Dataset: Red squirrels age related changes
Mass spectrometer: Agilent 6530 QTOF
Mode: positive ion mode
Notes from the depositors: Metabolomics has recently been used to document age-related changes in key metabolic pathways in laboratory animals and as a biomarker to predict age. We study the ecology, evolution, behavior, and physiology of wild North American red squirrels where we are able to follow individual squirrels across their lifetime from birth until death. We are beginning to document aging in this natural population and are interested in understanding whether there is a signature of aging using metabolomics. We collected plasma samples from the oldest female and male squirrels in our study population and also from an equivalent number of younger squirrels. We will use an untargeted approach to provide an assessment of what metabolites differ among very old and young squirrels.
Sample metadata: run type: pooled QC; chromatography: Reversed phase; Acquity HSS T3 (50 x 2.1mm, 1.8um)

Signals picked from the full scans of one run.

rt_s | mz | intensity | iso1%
996 | 140.992 | 2.6e3 | -
997 | 186.988 | 2.5e3 | -
998 | 404.208 | 1.0e4 | 26
998 | 290.213 | 3.6e3 | -
999 | 425.139 | 2.6e3 | 25
1001 | 143.961 | 7.6e3 | -
1001 | 223.167 | 4.6e3 | -
1001 | 140.992 | 2.7e3 | -
1002 | 535.252 | 3.1e3 | 27
1002 | 283.201 | 2.6e3 | 20
1002 | 237.175 | 4.5e3 | -
1003 | 301.203 | 4.9e3 | 24
1003 | 253.145 | 4.0e3 | -
1003 | 213.150 | 3.4e3 | 21
1004 | 227.165 | 5.1e3 | 15
1004 | 235.134 | 2.9e3 | -
1004 | 195.137 | 6.3e3 | -
1005 | 263.127 | 1.0e4 | 16
1005 | 223.151 | 6.1e3 | -
1005 | 271.089 | 3.5e3 | 20
1006 | 401.247 | 6.8e3 | 27
1006 | 277.143 | 2.6e3 | -
1007 | 194.118 | 8.1e3 | -
1008 | 140.994 | 2.6e3 | -
1009 | 295.190 | 4.2e3 | 19
1013 | 257.173 | 3.1e3 | 23
1013 | 271.135 | 2.9e3 | -
1013 | 279.158 | 1.0e4 | 16
1013 | 257.116 | 4.4e3 | 20
1013 | 239.165 | 2.9e3 | -
1014 | 149.004 | 3.1e3 | -
1014 | 235.134 | 5.6e3 | 20
1016 | 223.166 | 4.6e3 | -
1016 | 143.032 | 2.5e3 | -
1018 | 353.232 | 5.6e3 | 20
1018 | 288.290 | 3.9e3 | 26
1019 | 221.153 | 2.6e3 | -
1020 | 398.103 | 2.5e3 | -
1020 | 192.074 | 6.0e3 | 17
1020 | 327.181 | 5.2e3 | -
1021 | 169.159 | 1.0e4 | 13
1021 | 362.218 | 7.6e3 | 26
1021 | 399.112 | 3.1e3 | 26
1021 | 429.145 | 2.7e3 | 24
1021 | 140.995 | 3.1e3 | -
1022 | 455.225 | 3.1e3 | -
1023 | 313.182 | 2.9e3 | -
1024 | 162.623 | 4.0e3 | -
1025 | 324.244 | 4.7e3 | -
1026 | 162.578 | 6.8e3 | -
1026 | 329.129 | 9.4e3 | 21
1026 | 142.064 | 5.4e3 | -
1027 | 269.203 | 5.7e3 | -
1027 | 289.142 | 3.9e3 | 20
1027 | 327.194 | 3.2e3 | -
1027 | 309.205 | 1.5e4 | 18
1027 | 235.135 | 3.9e3 | -
1028 | 287.222 | 7.1e3 | -
1029 | 185.153 | 2.4e3 | -
1029 | 139.967 | 3.1e3 | -
1030 | 233.152 | 2.4e3 | -
1031 | 223.165 | 4.4e3 | -
1032 | 274.275 | 1.2e4 | 22
1033 | 353.231 | 4.2e3 | 24
1033 | 259.095 | 3.4e3 | 21
1034 | 239.162 | 4.4e3 | 16
1034 | 199.169 | 2.9e3 | -
1034 | 126.977 | 1.1e4 | -
1034 | 249.185 | 1.0e4 | 20
1035 | 267.195 | 1.3e4 | 20
1035 | 341.167 | 3.6e3 | 24
1035 | 303.217 | 3.1e3 | -
1035 | 285.207 | 9.2e3 | 19
1036 | 276.200 | 1.4e4 | 20
1036 | 259.172 | 2.4e3 | -
1036 | 140.994 | 3.0e3 | -
1037 | 207.136 | 4.4e3 | 19
1037 | 185.152 | 3.4e3 | -
1037 | 309.170 | 6.6e3 | 19
1038 | 193.123 | 3.2e3 | -
1038 | 272.259 | 2.6e3 | -
1039 | 343.176 | 3.0e3 | 21
1040 | 318.301 | 2.9e3 | -
1043 | 168.983 | 3.6e3 | -
1043 | 140.988 | 2.7e3 | -
1048 | 265.186 | 3.5e3 | -
1048 | 140.994 | 2.7e3 | -
1048 | 223.167 | 5.4e3 | 17
1048 | 283.175 | 3.1e3 | 28
1049 | 230.248 | 8.2e3 | 22
1050 | 134.565 | 4.8e3 | -
1050 | 273.103 | 7.5e3 | 24
1050 | 268.123 | 2.9e3 | -
1050 | 155.078 | 2.7e3 | -
1050 | 315.116 | 2.4e3 | -
1051 | 231.612 | 2.4e3 | 32
1052 | 158.055 | 1.3e4 | 23
1052 | 279.055 | 5.5e3 | -
1052 | 312.067 | 2.8e3 | -
1053 | 149.060 | 1.0e4 | -
1053 | 321.242 | 5.0e3 | 25
1053 | 234.590 | 4.4e3 | -
1053 | 217.086 | 4.3e3 | -
1053 | 326.047 | 2.9e3 | -
1053 | 137.542 | 2.7e3 | -
1053 | 303.231 | 2.6e3 | 29
1053 | 193.122 | 2.6e3 | -
1054 | 193.125 | 2.5e3 | -
1054 | 277.181 | 3.3e3 | -
1055 | 96.962 | 4.3e3 | -
1056 | 290.269 | 9.8e3 | 22
1057 | 274.274 | 4.0e3 | 22
1057 | 405.227 | 5.4e3 | 25
1058 | 253.217 | 1.3e4 | 21
1058 | 289.238 | 4.6e3 | -
1058 | 327.188 | 4.4e3 | -
1058 | 235.203 | 3.5e3 | -
1060 | 409.165 | 2.5e3 | -
1060 | 140.987 | 2.7e3 | -
1060 | 334.296 | 2.7e3 | 29
1062 | 923.013 | 2.4e3 | -
1062 | 110.009 | 4.9e3 | -
1063 | 172.170 | 1.2e4 | 16
1063 | 194.147 | 3.9e3 | -
1063 | 307.187 | 7.1e3 | -
1064 | 307.190 | 6.1e3 | 22
1065 | 249.183 | 4.0e3 | 24
1065 | 461.255 | 3.9e3 | 37
1065 | 200.025 | 2.5e3 | -
1065 | 519.257 | 2.5e3 | -
1069 | 140.988 | 3.2e3 | -
1070 | 344.281 | 1.4e4 | 24
1070 | 423.200 | 5.6e3 | 27
1070 | 279.102 | 4.2e3 | 24
1070 | 295.191 | 7.3e3 | -
1071 | 351.252 | 3.7e3 | -
1071 | 549.267 | 2.6e3 | -
1071 | 273.179 | 2.6e3 | -
1071 | 515.298 | 2.7e3 | 35
1071 | 129.983 | 2.6e3 | -
1072 | 357.205 | 3.0e3 | 24
1073 | 421.274 | 2.4e3 | -
1073 | 230.248 | 7.6e3 | 16
1074 | 167.013 | 6.6e3 | -
1076 | 223.132 | 1.1e4 | 19
1076 | 171.138 | 2.4e3 | -
1078 | 269.176 | 7.4e3 | 19
1078 | 251.166 | 5.7e3 | 22
1079 | 344.227 | 6.2e3 | -
1079 | 221.152 | 3.4e3 | -
1081 | 663.652 | 3.4e3 | -
1081 | 838.052 | 3.1e3 | 79
1081 | 663.849 | 2.8e3 | -
1081 | 810.328 | 2.6e3 | 132
1081 | 529.315 | 1.5e4 | 33
1081 | 659.858 | 9.9e3 | 20
1081 | 660.059 | 9.6e3 | 14
1081 | 834.060 | 5.4e3 | 78
1081 | 435.291 | 4.4e3 | 34
1081 | 827.814 | 2.9e3 | -
1081 | 453.300 | 2.8e3 | 43
1081 | 837.804 | 2.6e3 | 115
1081 | 782.826 | 2.4e3 | 92
1082 | 828.063 | 7.7e3 | -
1082 | 659.659 | 5.7e3 | 54
1082 | 660.457 | 5.5e3 | -
1082 | 833.811 | 4.2e3 | 122
1082 | 663.053 | 4.0e3 | 39
1082 | 810.583 | 3.6e3 | 62
1082 | 662.851 | 3.5e3 | -
1082 | 409.260 | 2.8e3 | -
1082 | 660.257 | 7.7e3 | -
1082 | 663.253 | 5.0e3 | 23
1082 | 479.335 | 2.4e3 | -
1083 | 519.330 | 3.9e3 | -
1083 | 368.281 | 2.6e3 | -
1084 | 356.280 | 1.3e4 | 19
1085 | 761.317 | 5.0e3 | -
1085 | 761.066 | 4.6e3 | 80
1085 | 760.814 | 2.9e3 | 71
1086 | 280.187 | 2.9e3 | -
1087 | 351.215 | 3.2e3 | 27
1087 | 344.279 | 2.5e3 | -
1088 | 566.354 | 5.5e3 | 33
1088 | 267.159 | 5.1e3 | 16
1088 | 227.167 | 2.5e3 | -
1089 | 241.181 | 3.1e3 | -
1089 | 281.175 | 4.4e3 | 22
1090 | 269.211 | 5.2e3 | 16
1094 | 955.325 | 3.0e3 | -
1095 | 955.123 | 4.9e3 | -
1095 | 954.524 | 4.3e3 | -
1095 | 954.922 | 5.8e3 | -
1095 | 225.147 | 4.6e3 | -
1095 | 297.188 | 3.4e3 | -
1096 | 954.723 | 6.1e3 | 21
1096 | 746.811 | 4.0e3 | 81
1096 | 995.080 | 3.8e3 | 139
1096 | 795.769 | 3.5e3 | 81
1096 | 746.564 | 2.7e3 | 140
1098 | 357.205 | 4.7e3 | 27
1098 | 123.004 | 2.9e3 | -
1098 | 410.291 | 2.8e3 | -
1098 | 363.099 | 2.7e3 | -
1099 | 335.222 | 2.5e3 | 20
1099 | 289.143 | 1.1e4 | 16
1099 | 235.135 | 8.1e3 | 19
1099 | 149.060 | 4.5e3 | -
1100 | 140.988 | 2.8e3 | -
1100 | 239.162 | 8.8e3 | 20
1100 | 199.169 | 2.4e3 | -
1101 | 954.724 | 2.5e3 | -
1102 | 158.998 | 1.4e4 | -
1102 | 371.225 | 3.0e3 | 27
1102 | 129.983 | 2.5e3 | -
1102 | 185.153 | 2.8e3 | -
1102 | 140.962 | 2.4e3 | -
1103 | 116.986 | 4.5e3 | -
1103 | 207.136 | 3.5e3 | -
1104 | 684.166 | 9.5e3 | 42
1104 | 651.146 | 5.7e3 | 44
1104 | 674.136 | 5.6e3 | 41
1104 | 382.296 | 3.3e3 | -
1104 | 349.203 | 3.0e3 | -
1104 | 614.181 | 1.0e4 | 39
1105 | 314.216 | 3.6e3 | 36
1106 | 183.139 | 5.7e3 | 11
1106 | 815.586 | 2.6e3 | -
1108 | 309.204 | 5.3e3 | 22
1111 | 461.252 | 3.4e3 | -
1111 | 351.215 | 3.1e3 | -
1111 | 501.263 | 2.4e3 | 31
1111 | 560.264 | 8.8e3 | 36
1111 | 237.151 | 6.5e3 | -
1111 | 273.114 | 3.0e3 | -
1111 | 517.299 | 3.0e3 | -
1112 | 569.214 | 5.4e3 | -
1112 | 570.218 | 6.7e3 | -
1112 | 572.226 | 3.0e3 | 40
1113 | 335.221 | 5.1e3 | 26
1113 | 585.233 | 4.0e3 | -
1113 | 331.227 | 1.3e4 | 27
1113 | 371.221 | 1.3e4 | 25
1113 | 462.268 | 1.2e4 | 35
1113 | 357.203 | 9.8e3 | 23
1113 | 516.298 | 8.6e3 | -
1113 | 285.104 | 6.3e3 | -
1113 | 254.085 | 3.3e3 | -
1114 | 533.326 | 7.5e3 | 40
1114 | 317.211 | 3.0e3 | 31
1114 | 571.220 | 2.8e3 | -
1114 | 295.112 | 3.2e3 | -
1115 | 419.207 | 4.9e3 | -
1115 | 521.171 | 3.2e3 | -
1115 | 771.405 | 2.7e3 | -
1115 | 313.093 | 9.0e3 | 26
1115 | 261.185 | 8.3e3 | 23
1115 | 446.254 | 5.1e3 | 30
1115 | 419.211 | 4.8e3 | 35
1115 | 491.136 | 3.9e3 | 32
1115 | 401.198 | 3.5e3 | -
1115 | 818.502 | 2.8e3 | 45
1116 | 851.396 | 9.2e3 | 53
1116 | 285.190 | 4.4e3 | -
1116 | 475.170 | 4.0e3 | -
1116 | 238.588 | 3.5e3 | -
1116 | 119.086 | 3.5e3 | -
1116 | 227.084 | 3.4e3 | 37
1116 | 535.267 | 2.7e3 | -
1116 | 337.203 | 6.9e3 | 21
1116 | 453.168 | 2.9e3 | -
1117 | 315.215 | 2.5e3 | -
1119 | 271.110 | 3.8e3 | -
1119 | 235.166 | 2.4e3 | -
1120 | 181.158 | 2.7e3 | -
1121 | 199.169 | 5.6e3 | 18
1121 | 239.163 | 4.4e3 | -
1121 | 456.331 | 3.5e3 | 33
1123 | 552.258 | 5.0e3 | 39
1123 | 128.988 | 8.2e3 | -
1123 | 343.225 | 2.9e3 | -
1124 | 140.961 | 2.7e3 | -
1126 | 477.300 | 7.4e3 | 27
1126 | 237.150 | 1.4e4 | 14
1126 | 155.142 | 4.5e3 | -
1126 | 357.190 | 4.5e3 | -
1126 | 492.272 | 3.9e3 | 34
1126 | 140.987 | 3.3e3 | -
1126 | 470.290 | 2.7e3 | 31
1127 | 277.178 | 5.8e3 | 23
1127 | 221.152 | 2.7e3 | -
1127 | 469.283 | 2.6e3 | -
1127 | 107.029 | 2.6e3 | -
1127 | 697.304 | 3.2e3 | 40
1127 | 215.164 | 3.1e3 | -
1128 | 195.105 | 2.6e3 | -
1129 | 140.993 | 3.3e3 | -
1130 | 291.159 | 4.7e3 | -
1130 | 251.166 | 3.9e3 | -
1130 | 296.218 | 2.8e3 | -
1132 | 620.402 | 5.8e3 | 39
1132 | 351.218 | 3.8e3 | -
1132 | 367.245 | 2.6e3 | -
1132 | 357.204 | 4.9e3 | 23
1133 | 143.961 | 9.8e3 | -
1134 | 220.168 | 3.0e3 | -
1134 | 253.181 | 2.4e3 | -
1135 | 358.295 | 1.4e4 | 25
1135 | 198.185 | 5.6e3 | -
1135 | 237.146 | 3.4e3 | -
1135 | 437.196 | 4.8e3 | 30
1135 | 140.989 | 3.2e3 | -
1136 | 371.219 | 3.1e3 | -
1138 | 129.982 | 2.7e3 | -
1138 | 355.246 | 4.2e3 | -
1139 | 113.964 | 4.8e3 | -
1139 | 139.967 | 2.8e3 | -
1140 | 323.220 | 5.5e3 | -
1140 | 353.230 | 4.0e3 | 28
1140 | 149.004 | 2.5e3 | -
1140 | 301.233 | 2.7e3 | -
1141 | 153.128 | 1.1e4 | 18
1141 | 95.086 | 2.8e3 | -
1141 | 135.117 | 1.4e4 | 11
1141 | 144.586 | 4.2e3 | -
1141 | 121.098 | 3.9e3 | -
1141 | 151.148 | 3.0e3 | -
1142 | 244.227 | 6.1e3 | 19
1142 | 311.157 | 5.0e3 | -
1142 | 109.101 | 2.5e3 | -
1142 | 477.299 | 6.2e3 | 28
1142 | 253.178 | 2.6e3 | -
1144 | 479.336 | 5.7e3 | 33
1145 | 519.329 | 7.1e3 | 30
1145 | 319.197 | 2.7e3 | -
1146 | 437.215 | 3.4e3 | 28
1147 | 357.205 | 3.8e3 | 26
1147 | 140.994 | 3.1e3 | -
1147 | 225.185 | 3.1e3 | -
1147 | 265.177 | 7.7e3 | 20
1147 | 395.205 | 3.3e3 | -
1148 | 328.231 | 8.8e3 | 25
1148 | 186.984 | 3.7e3 | -
1149 | 343.224 | 2.5e3 | -
1149 | 140.962 | 2.5e3 | -
1150 | 370.296 | 5.3e3 | 32
1151 | 243.136 | 3.9e3 | -
1151 | 143.996 | 3.7e3 | -
1152 | 140.988 | 3.1e3 | -
1152 | 145.955 | 4.1e3 | -
1153 | 343.295 | 1.2e4 | 24
1153 | 365.276 | 3.5e3 | 35
1153 | 221.153 | 2.4e3 | -
1155 | 413.266 | 2.4e3 | -
1155 | 923.010 | 2.4e3 | -
1156 | 244.227 | 5.4e3 | 19
1156 | 151.148 | 2.6e3 | -
1157 | 223.205 | 1.4e4 | 19
1157 | 135.117 | 1.2e4 | 14
1157 | 353.229 | 6.7e3 | 23
1157 | 295.224 | 3.7e3 | -
1157 | 144.586 | 3.5e3 | -
1157 | 95.086 | 2.9e3 | -
1157 | 153.127 | 9.8e3 | 14
1157 | 311.156 | 4.7e3 | -
1157 | 355.215 | 3.3e3 | -
1158 | 395.205 | 5.3e3 | 26
1159 | 755.943 | 2.6e3 | -
1160 | 233.189 | 5.0e3 | 24
1161 | 849.676 | 1.2e4 | -
1161 | 874.578 | 1.0e4 | -
1161 | 874.452 | 7.7e3 | 103
1161 | 999.379 | 1.2e4 | -
1161 | 874.825 | 8.9e3 | -
1161 | 777.521 | 3.8e3 | -
1161 | 875.197 | 3.6e3 | -
1161 | 755.835 | 3.3e3 | -
1161 | 337.234 | 3.2e3 | -
1161 | 140.990 | 3.0e3 | -
1162 | 970.794 | 1.2e4 | -
1162 | 972.057 | 4.3e3 | -
1162 | 335.245 | 3.8e3 | -
1162 | 777.844 | 2.6e3 | -
1162 | 849.691 | 1.2e4 | 91
1162 | 299.164 | 6.7e3 | 19
1162 | 281.174 | 4.2e3 | -
1163 | 850.062 | 1.5e4 | -
1163 | 971.640 | 1.4e4 | -
1163 | 874.703 | 1.0e4 | -
1163 | 850.309 | 7.6e3 | -
1163 | 304.231 | 3.3e3 | -
1163 | 850.564 | 3.3e3 | -
1163 | 755.721 | 4.4e3 | -
1164 | 755.614 | 5.6e3 | -
1164 | 129.980 | 2.6e3 | -
1164 | 755.944 | 2.4e3 | -
1164 | 971.778 | 8.7e3 | -
1164 | 325.234 | 5.7e3 | -
1164 | 971.921 | 5.3e3 | -
1164 | 755.500 | 4.9e3 | -
